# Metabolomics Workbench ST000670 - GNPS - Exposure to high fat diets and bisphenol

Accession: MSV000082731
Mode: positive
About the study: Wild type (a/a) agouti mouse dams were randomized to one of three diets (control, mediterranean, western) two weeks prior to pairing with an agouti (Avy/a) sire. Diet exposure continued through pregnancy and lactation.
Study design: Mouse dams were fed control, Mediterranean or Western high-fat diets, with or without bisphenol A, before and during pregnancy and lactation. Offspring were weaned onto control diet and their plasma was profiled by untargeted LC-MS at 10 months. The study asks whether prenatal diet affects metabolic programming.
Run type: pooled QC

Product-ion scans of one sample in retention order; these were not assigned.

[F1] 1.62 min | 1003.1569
1003.159 <143> 992.673 <142> 991.670 <999> 496.339 <552> 478.327 <49>

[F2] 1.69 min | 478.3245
478.327 <999> 468.389 <336> 461.362 <19> 461.184 <229> 451.362 <95> 436.176 <36> 433.154 <55> 419.257 <51> 405.122 <42> 377.091 <25> 337.274 <20> 335.179 <14> 321.029 <22> 283.175 <215> 279.116 <19> 229.001 <20> 223.051 <21> 177.112 <16> 163.015 <22> 133.086 <15> 125.000 <14>

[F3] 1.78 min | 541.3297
541.329 <117> 523.435 <237> 506.434 <76> 505.416 <186> 505.351 <43> 504.343 <233> 504.276 <127> 501.220 <51> 496.333 <109> 487.409 <56> 480.342 <151> 480.309 <761> 475.214 <116> 462.297 <114> 445.202 <73> 429.317 <634> 426.364 <132> 339.290 <999> 317.270 <54> 308.293 <42> 240.101 <66> 104.108 <198>

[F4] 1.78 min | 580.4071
580.406 <113> 522.354 <999> 504.343 <56> 184.073 <107>

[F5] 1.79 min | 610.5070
610.501 <162> 593.479 <290> 580.403 <52> 575.465 <543> 557.457 <196> 541.331 <50> 539.444 <56> 523.360 <141> 522.354 <999> 504.346 <96> 435.345 <81> 279.231 <62> 184.073 <171>

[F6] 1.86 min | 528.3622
528.364 <872> 510.355 <999> 492.341 <82> 487.201 <105> 469.291 <261> 184.074 <792> 124.999 <44> 104.108 <45>

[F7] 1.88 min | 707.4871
707.490 <999> 658.508 <559> 459.280 <170>

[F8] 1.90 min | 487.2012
487.201 <999> 470.392 <39> 353.121 <83> 325.288 <36> 325.211 <763> 219.055 <185>

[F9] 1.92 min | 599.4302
599.439 <999> 572.460 <599> 572.368 <504> 526.284 <40> 379.253 <64> 373.234 <96> 372.229 <88> 371.228 <45> 355.216 <43> 337.205 <965> 319.195 <328> 184.073 <76>

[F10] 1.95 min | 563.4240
563.427 <999> 526.430 <836> 509.406 <78> 482.361 <45> 339.251 <191> 327.201 <374> 283.186 <65> 177.112 <39> 133.086 <37>

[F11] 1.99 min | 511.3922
509.726 <44> 493.348 <444> 328.292 <53> 185.076 <267> 184.074 <999> 125.000 <51> 105.111 <55> 104.108 <196>

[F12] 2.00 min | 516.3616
516.363 <999> 511.356 <762> 493.346 <164> 457.289 <378> 413.265 <44> 328.291 <39> 327.290 <43> 185.076 <104> 184.073 <378>

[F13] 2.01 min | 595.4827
577.477 <331> 560.473 <234> 559.471 <204> 532.332 <41> 516.362 <999> 511.360 <89> 457.291 <547> 413.263 <96> 405.373 <100> 327.292 <45> 279.231 <44> 184.073 <190>

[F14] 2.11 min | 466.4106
466.409 <999> 459.309 <592> 449.362 <163> 434.159 <198> 431.352 <155> 421.354 <27> 413.344 <122> 403.355 <93> 389.340 <36> 378.089 <58> 322.035 <26> 279.229 <64> 239.148 <213> 89.060 <39>

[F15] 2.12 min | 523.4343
489.217 <213> 433.153 <351> 377.091 <999> 335.176 <55> 321.028 <746> 271.207 <41> 241.062 <65> 223.052 <74> 184.072 <71> 175.016 <49> 165.031 <82> 147.021 <124>

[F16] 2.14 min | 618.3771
618.377 <999> 589.325 <135> 531.273 <39> 119.086 <12> 88.113 <229>

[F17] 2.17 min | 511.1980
511.199 <999> 508.376 <136> 493.349 <24> 491.223 <16> 473.147 <27> 455.136 <384> 185.076 <20> 184.073 <67>

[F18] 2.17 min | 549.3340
532.278 <999> 412.184 <44> 398.205 <85> 264.131 <55> 263.128 <60> 133.065 <57> 120.089 <110> 119.086 <302>

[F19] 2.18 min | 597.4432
597.448 <999> 579.495 <78> 561.485 <58> 555.294 <59> 549.305 <73> 537.281 <148> 532.277 <692> 489.214 <46> 433.150 <28> 412.184 <45> 398.205 <85> 377.091 <70> 321.028 <45> 264.131 <71> 263.128 <117> 133.065 <49> 120.090 <45> 119.085 <90>

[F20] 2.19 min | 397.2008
397.199 <663> 380.332 <62> 374.230 <70> 356.220 <137> 355.254 <51> 352.321 <300> 335.293 <174> 332.221 <516> 331.217 <251> 314.206 <563> 313.201 <165> 313.180 <64> 296.201 <78> 263.136 <59> 231.075 <41> 198.137 <115> 197.124 <51> 196.126 <154> 133.064 <52> 119.085 <999>

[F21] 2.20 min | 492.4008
492.403 <128> 475.376 <368> 475.297 <249> 457.367 <103> 439.354 <138> 422.383 <259> 422.254 <89> 421.350 <41> 419.234 <79> 399.306 <999> 379.100 <46> 363.171 <190> 307.108 <45> 251.201 <249> 223.170 <57>

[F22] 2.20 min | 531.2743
531.274 <999> 524.370 <154> 472.290 <62> 411.180 <56> 397.199 <67> 307.117 <37> 263.128 <47> 235.147 <27> 184.073 <350> 133.064 <110> 119.086 <571>

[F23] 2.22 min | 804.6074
804.601 <438> 716.550 <999> 503.305 <213>

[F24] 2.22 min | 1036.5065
1036.508 <428> 804.600 <538> 804.542 <72> 716.548 <458> 591.358 <60> 548.354 <65> 548.298 <529> 547.352 <67> 547.269 <46> 546.348 <51> 531.273 <999> 506.359 <41> 503.303 <56> 397.201 <56> 119.085 <40>

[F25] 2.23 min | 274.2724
274.275 <999> 239.128 <45> 215.141 <129> 173.131 <154> 95.091 <29> 60.085 <23>

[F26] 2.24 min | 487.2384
487.238 <999> 444.281 <69> 430.107 <26> 341.307 <117> 331.211 <22> 299.175 <28> 281.071 <210> 235.142 <13> 235.129 <54> 235.108 <270> 217.099 <130> 151.053 <28> 149.134 <15> 146.978 <22>

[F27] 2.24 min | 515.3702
515.372 <999> 487.362 <831> 487.284 <143> 487.234 <319> 456.334 <43> 452.423 <42> 395.247 <50> 291.193 <85> 281.073 <226> 273.183 <248> 265.179 <341> 247.168 <140> 235.139 <57> 235.111 <130> 217.099 <101> 151.050 <37>

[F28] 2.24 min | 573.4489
573.445 <999> 532.190 <34> 532.169 <122> 531.328 <88> 515.407 <134> 515.368 <484> 513.325 <156> 513.278 <50> 513.240 <34> 471.196 <283> 462.393 <42> 453.181 <139> 332.325 <36> 317.177 <44> 291.191 <67> 273.184 <202> 265.178 <138> 247.166 <65> 138.139 <23>

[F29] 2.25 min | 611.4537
595.490 <290> 595.433 <999> 594.481 <517> 578.486 <106> 577.479 <377> 576.471 <736> 573.457 <94> 569.440 <114> 560.476 <177> 559.472 <334> 558.455 <224> 551.435 <762> 524.370 <216> 471.197 <117> 463.375 <77> 435.350 <75> 405.366 <101> 404.364 <172> 391.355 <106> 373.227 <83> 355.219 <74> 331.216 <669> 313.205 <408> 296.230 <75> 295.197 <151> 280.234 <153> 279.232 <247> 184.073 <106>

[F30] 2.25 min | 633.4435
616.180 <42> 615.458 <999> 591.427 <72> 573.419 <264>

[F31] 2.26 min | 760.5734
760.576 <888> 743.554 <44> 672.524 <999> 672.427 <77> 633.458 <45> 547.329 <75> 459.281 <255> 177.111 <64> 133.086 <63>

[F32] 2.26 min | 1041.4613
1041.460 <162> 760.576 <999> 760.517 <42> 743.544 <58> 672.524 <406> 553.254 <261> 547.339 <174> 546.358 <48> 510.353 <55> 459.282 <104>

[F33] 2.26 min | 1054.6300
1054.635 <223> 1041.694 <49> 1041.478 <46> 760.574 <191> 672.525 <68> 553.258 <154> 546.351 <53> 524.372 <999> 184.074 <79>

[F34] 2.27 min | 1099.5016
1099.489 <214> 1054.736 <105> 1054.636 <261> 1041.475 <45> 760.581 <51> 569.230 <728> 553.256 <50> 546.355 <67> 524.372 <999> 184.074 <78>

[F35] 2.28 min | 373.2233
355.281 <999> 331.214 <132> 313.205 <130>

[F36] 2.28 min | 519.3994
519.400 <999> 501.393 <55> 460.274 <71> 460.246 <39> 459.236 <54> 459.197 <106> 373.345 <43> 373.272 <34> 373.254 <24> 373.221 <46> 373.201 <49> 373.123 <24> 355.281 <551> 355.202 <48> 338.274 <29> 331.218 <227> 313.204 <149> 303.234 <30> 284.267 <91> 264.241 <50> 239.161 <130>

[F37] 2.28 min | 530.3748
530.373 <999> 519.401 <161> 519.358 <24> 519.326 <71> 519.264 <23> 471.296 <333> 460.251 <26> 459.246 <22> 459.198 <17> 355.284 <34> 347.314 <30> 341.304 <52> 291.279 <16> 274.273 <39> 239.159 <15> 104.108 <13>

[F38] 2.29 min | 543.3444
530.373 <999> 519.400 <84> 519.336 <45> 471.296 <515> 347.309 <47> 341.305 <136>

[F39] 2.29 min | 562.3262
562.325 <703> 546.352 <999> 503.253 <145> 487.278 <566> 341.305 <246> 146.981 <57>

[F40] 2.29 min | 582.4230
582.419 <81> 565.441 <50> 562.395 <53> 562.326 <999> 546.350 <427> 524.372 <694> 503.253 <219> 487.278 <244> 341.300 <54> 184.073 <302>

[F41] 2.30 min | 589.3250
589.326 <999> 582.465 <11> 582.421 <19> 572.496 <8> 565.460 <8> 562.405 <8> 562.324 <95> 546.352 <23> 531.287 <7> 524.369 <158> 506.360 <17> 503.256 <32> 487.278 <13> 341.307 <10> 281.247 <9> 184.073 <44> 59.062 <177>

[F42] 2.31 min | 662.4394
662.435 <574> 628.497 <999> 617.471 <51> 415.253 <277> 184.073 <127> 133.086 <45>

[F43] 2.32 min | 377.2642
377.263 <999> 350.328 <150> 350.302 <12> 333.297 <248> 331.218 <50> 317.188 <23> 313.206 <71> 292.985 <106> 274.973 <51> 256.965 <34> 195.124 <32> 177.114 <22> 151.097 <232> 133.083 <28> 89.116 <12>

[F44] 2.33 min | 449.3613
383.330 <433> 383.199 <999> 323.170 <58> 283.149 <45> 267.112 <55>

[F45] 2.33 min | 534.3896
534.392 <999> 517.376 <17> 489.235 <11> 489.216 <32> 478.205 <49> 478.178 <11> 474.178 <22> 449.363 <121> 433.156 <156> 390.326 <20> 383.332 <132> 383.222 <12> 383.195 <226> 383.168 <10> 327.145 <13> 237.161 <10> 184.070 <20> 133.072 <11> 124.997 <11> 119.084 <54> 104.108 <63>

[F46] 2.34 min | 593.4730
593.472 <168> 584.473 <999> 575.468 <42> 567.447 <46> 558.457 <50> 371.226 <441> 177.112 <63> 133.086 <56>

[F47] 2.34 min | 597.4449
597.449 <999> 593.474 <235> 593.417 <36> 584.472 <539> 579.493 <223> 576.464 <26> 575.462 <54> 567.452 <29> 562.494 <33> 561.485 <121> 558.453 <74> 537.288 <26> 524.368 <51> 407.384 <40> 371.228 <111> 279.234 <32>

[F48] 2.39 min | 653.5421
653.546 <163> 540.446 <999> 523.417 <68> 327.201 <424> 177.112 <40>

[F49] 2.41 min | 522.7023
506.375 <56> 504.420 <40> 504.342 <287> 441.333 <60> 381.311 <44> 381.266 <188> 362.234 <41> 357.231 <180> 353.236 <94> 339.289 <61> 339.219 <999> 321.207 <87> 258.119 <52> 184.073 <913> 124.997 <48> 104.123 <42> 104.107 <147> 59.062 <41>

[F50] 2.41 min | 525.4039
523.695 <76> 507.363 <735> 342.308 <78> 185.076 <384> 184.073 <999> 125.000 <72> 105.111 <79> 104.108 <238> 86.098 <44>

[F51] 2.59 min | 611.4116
611.416 <213> 594.479 <56> 583.385 <456> 576.469 <66> 524.367 <62> 219.175 <999> 203.143 <49>
